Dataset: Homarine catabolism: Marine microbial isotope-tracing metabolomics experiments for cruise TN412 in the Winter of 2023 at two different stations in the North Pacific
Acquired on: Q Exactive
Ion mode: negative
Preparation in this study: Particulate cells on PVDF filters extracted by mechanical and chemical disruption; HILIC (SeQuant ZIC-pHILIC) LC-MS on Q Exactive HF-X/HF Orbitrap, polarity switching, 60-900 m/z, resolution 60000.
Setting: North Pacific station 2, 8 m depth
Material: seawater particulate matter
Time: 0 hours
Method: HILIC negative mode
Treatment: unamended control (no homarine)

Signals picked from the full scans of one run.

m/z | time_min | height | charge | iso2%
69.016 | 21.01 | 4.1e4 | - | -
226.073 | 21.01 | 4.0e4 | - | -
174.974 | 21.01 | 4.0e4 | - | -
121.051 | 21.02 | 4.0e5 | - | -
162.067 | 21.02 | 2.6e5 | - | -
96.008 | 21.02 | 1.7e5 | - | -
178.062 | 21.02 | 9.6e4 | - | -
191.057 | 21.02 | 9.0e4 | - | -
164.082 | 21.02 | 7.5e4 | - | -
225.089 | 21.02 | 5.9e4 | - | -
172.051 | 21.02 | 5.7e4 | - | -
153.030 | 21.02 | 5.0e4 | - | -
95.979 | 21.02 | 4.5e4 | - | -
111.936 | 21.02 | 4.1e4 | - | -
160.051 | 21.04 | 1.8e5 | - | -
159.030 | 21.04 | 6.7e4 | - | -
162.078 | 21.04 | 5.9e4 | - | -
162.030 | 21.04 | 5.8e4 | - | -
244.084 | 21.04 | 4.5e4 | - | -
89.013 | 21.05 | 1.7e5 | - | -
173.046 | 21.05 | 1.4e5 | - | -
146.054 | 21.05 | 5.2e4 | - | -
243.100 | 21.05 | 4.5e4 | - | -
190.062 | 21.05 | 4.1e4 | - | -
182.056 | 21.07 | 5.7e4 | - | -
168.077 | 21.07 | 4.5e4 | - | -
133.040 | 21.10 | 1.6e5 | - | -
151.062 | 21.10 | 8.9e4 | - | -
185.046 | 21.10 | 5.0e4 | - | -
139.050 | 21.12 | 1.3e5 | - | -
201.078 | 21.12 | 9.5e4 | - | -
142.040 | 21.12 | 8.1e4 | - | -
188.057 | 21.12 | 8.0e4 | - | -
176.046 | 21.12 | 7.4e4 | - | -
232.084 | 21.12 | 4.7e4 | - | -
121.051 | 21.13 | 4.6e5 | 1 | -
107.024 | 21.13 | 4.3e5 | - | -
65.997 | 21.13 | 4.2e5 | - | -
110.035 | 21.13 | 4.0e5 | - | -
137.035 | 21.13 | 2.1e5 | - | -
116.024 | 21.13 | 2.1e5 | - | -
161.046 | 21.13 | 1.9e5 | - | -
120.019 | 21.13 | 1.5e5 | - | -
135.067 | 21.13 | 7.7e4 | - | -
84.044 | 21.13 | 6.6e4 | - | -
230.105 | 21.13 | 6.2e4 | - | -
93.045 | 21.13 | 5.9e4 | - | -
207.088 | 21.13 | 5.5e4 | - | -
149.054 | 21.13 | 4.9e4 | - | -
139.062 | 21.13 | 4.9e4 | - | -
236.915 | 21.13 | 4.7e4 | - | -
255.100 | 21.13 | 4.4e4 | - | -
61.017 | 21.16 | 2.5e5 | - | -
61.027 | 21.16 | 6.9e4 | - | -
123.030 | 21.16 | 6.1e4 | - | -
71.013 | 21.16 | 5.9e4 | - | -
126.019 | 21.16 | 4.6e4 | - | -
80.024 | 21.16 | 4.5e4 | - | -
127.014 | 21.16 | 4.2e4 | - | -
177.041 | 21.18 | 6.4e4 | - | -
125.035 | 21.19 | 2.8e5 | - | -
67.029 | 21.19 | 2.2e5 | - | -
205.073 | 21.19 | 9.0e4 | - | -
148.062 | 21.19 | 6.9e4 | - | -
168.041 | 21.19 | 5.1e4 | - | -
211.073 | 21.19 | 4.8e4 | - | -
128.034 | 21.19 | 4.3e4 | - | -
108.032 | 21.19 | 4.2e4 | - | -
61.036 | 21.23 | 8.1e4 | - | -
99.019 | 21.26 | 2.0e5 | - | -
76.003 | 21.26 | 1.0e5 | - | -
85.003 | 21.26 | 5.3e4 | - | -
176.082 | 21.26 | 5.1e4 | - | -
66.017 | 21.26 | 4.9e4 | - | -
132.039 | 21.26 | 4.2e4 | - | -
61.004 | 21.27 | 5.3e4 | - | -
256.911 | 21.32 | 7.8e4 | - | -
137.054 | 21.32 | 5.8e4 | - | -
314.881 | 21.32 | 5.5e4 | - | -
102.055 | 21.33 | 5.6e4 | - | -
157.011 | 21.33 | 4.2e4 | - | -
76.987 | 21.35 | 4.2e5 | - | -
93.008 | 21.37 | 3.2e5 | - | -
117.020 | 21.37 | 1.0e5 | - | -
95.060 | 21.37 | 5.5e4 | - | -
232.084 | 21.37 | 5.4e4 | - | -
127.014 | 21.37 | 5.0e4 | - | -
90.009 | 21.38 | 4.6e5 | - | -
61.017 | 21.38 | 3.7e5 | - | -
98.966 | 21.40 | 4.6e4 | - | -
155.036 | 21.40 | 4.3e4 | - | -
162.959 | 21.41 | 1.1e5 | - | -
167.057 | 21.41 | 4.7e4 | - | -
112.998 | 21.41 | 4.3e4 | - | -
289.897 | 21.43 | 5.1e4 | - | -
172.070 | 21.43 | 4.5e4 | - | -
158.072 | 21.44 | 6.1e4 | - | -
200.094 | 21.44 | 4.4e4 | - | -
210.078 | 21.44 | 4.2e4 | - | -
203.057 | 21.46 | 6.1e4 | - | -
178.073 | 21.46 | 4.4e4 | - | -
61.004 | 21.48 | 4.5e4 | - | -
61.017 | 21.49 | 2.2e5 | - | -
61.017 | 21.52 | 2.9e5 | - | -
203.928 | 21.55 | 6.4e4 | - | -
164.065 | 21.55 | 5.0e4 | - | -
249.970 | 21.55 | 4.3e4 | - | -
256.947 | 21.58 | 4.4e4 | - | -
171.138 | 21.58 | 4.3e4 | - | -
146.024 | 21.63 | 4.3e4 | - | -
141.001 | 21.68 | 9.6e4 | - | -
248.922 | 21.68 | 4.0e4 | - | -
115.075 | 21.69 | 2.0e5 | - | -
214.081 | 21.69 | 1.3e5 | - | -
244.903 | 21.69 | 7.1e4 | - | -
186.933 | 21.69 | 6.4e4 | - | -
245.914 | 21.69 | 6.0e4 | - | -
150.959 | 21.69 | 5.1e4 | - | -
212.017 | 21.69 | 4.6e4 | - | -
184.937 | 21.71 | 1.1e5 | - | -
346.878 | 21.71 | 4.3e4 | - | -
265.910 | 21.76 | 7.9e4 | - | -
211.917 | 21.76 | 5.6e4 | - | -
129.055 | 21.76 | 4.2e4 | - | -
142.962 | 21.76 | 4.2e4 | - | -
295.887 | 21.77 | 4.3e4 | - | -
149.962 | 21.82 | 4.6e4 | - | -
176.057 | 21.83 | 5.0e4 | - | -
111.936 | 21.83 | 4.2e4 | - | -
185.046 | 21.83 | 4.1e4 | - | -
147.056 | 21.87 | 4.7e4 | - | -
105.045 | 21.88 | 4.6e5 | - | -
113.035 | 21.88 | 1.6e5 | - | -
200.094 | 21.88 | 5.8e4 | - | -
84.044 | 21.88 | 5.2e4 | - | -
139.062 | 21.88 | 4.9e4 | - | -
146.054 | 21.88 | 4.8e4 | - | -
93.045 | 21.90 | 5.1e4 | - | -
220.916 | 21.90 | 5.1e4 | - | -
123.038 | 21.90 | 5.0e4 | - | -
115.050 | 21.90 | 4.1e4 | - | -
61.017 | 21.91 | 1.3e5 | - | -
132.030 | 21.91 | 4.1e4 | - | -
167.057 | 21.93 | 6.1e4 | - | -
210.078 | 21.93 | 5.6e4 | - | -
203.057 | 21.93 | 4.2e4 | - | -
155.045 | 21.93 | 4.1e4 | - | -
346.877 | 21.93 | 4.0e4 | - | -
61.017 | 21.94 | 4.1e5 | - | -
199.062 | 21.94 | 5.5e4 | - | -
153.030 | 21.94 | 4.6e4 | - | -
121.059 | 21.94 | 4.1e4 | - | -
173.083 | 21.96 | 1.0e5 | - | -
225.089 | 21.96 | 4.9e4 | - | -
174.974 | 21.96 | 4.4e4 | - | -
136.014 | 21.96 | 4.4e4 | - | -
128.034 | 21.96 | 4.3e4 | - | -
135.038 | 21.96 | 4.0e4 | - | -
93.028 | 21.97 | 4.1e4 | - | -
156.041 | 21.99 | 4.8e4 | - | -
61.009 | 22.05 | 4.9e4 | - | -
94.992 | 22.10 | 1.6e5 | - | -
61.018 | 22.10 | 8.8e4 | - | -
111.936 | 22.13 | 4.5e4 | - | -
105.045 | 22.15 | 4.3e5 | - | -
198.078 | 22.15 | 1.0e5 | - | -
246.100 | 22.15 | 4.3e4 | - | -
87.044 | 22.22 | 1.9e5 | - | -
61.004 | 22.22 | 6.8e4 | - | -
96.044 | 22.24 | 4.6e4 | - | -
61.017 | 22.27 | 2.1e5 | - | -
117.020 | 22.30 | 7.8e4 | - | -
153.030 | 22.30 | 4.2e4 | - | -
137.940 | 22.32 | 1.8e5 | - | -
118.004 | 22.32 | 4.1e4 | - | -
236.915 | 22.33 | 6.5e4 | - | -
247.912 | 22.37 | 4.8e4 | - | -
122.967 | 22.38 | 1.3e5 | - | -
117.020 | 22.38 | 9.1e4 | - | -
162.959 | 22.40 | 1.5e5 | - | -
186.933 | 22.41 | 5.2e4 | - | -
164.939 | 22.43 | 5.0e4 | - | -
135.944 | 22.46 | 4.2e5 | - | -
61.017 | 22.46 | 3.1e5 | - | -
123.038 | 22.46 | 4.1e4 | - | -
198.956 | 22.47 | 6.8e4 | - | -
109.941 | 22.49 | 9.3e4 | - | -
156.056 | 22.51 | 8.6e4 | - | -
61.027 | 22.51 | 7.1e4 | - | -
111.936 | 22.51 | 4.2e4 | - | -
124.014 | 22.51 | 4.2e4 | - | -
162.959 | 22.55 | 1.1e5 | - | -
212.132 | 22.55 | 4.3e4 | - | -
61.002 | 22.58 | 2.0e5 | - | -
137.940 | 22.58 | 1.7e5 | - | -
90.009 | 22.60 | 3.8e5 | - | -
61.036 | 22.60 | 6.1e4 | - | -
196.062 | 22.60 | 5.0e4 | - | -
122.966 | 22.62 | 1.0e5 | - | -
188.939 | 22.62 | 8.8e4 | - | -
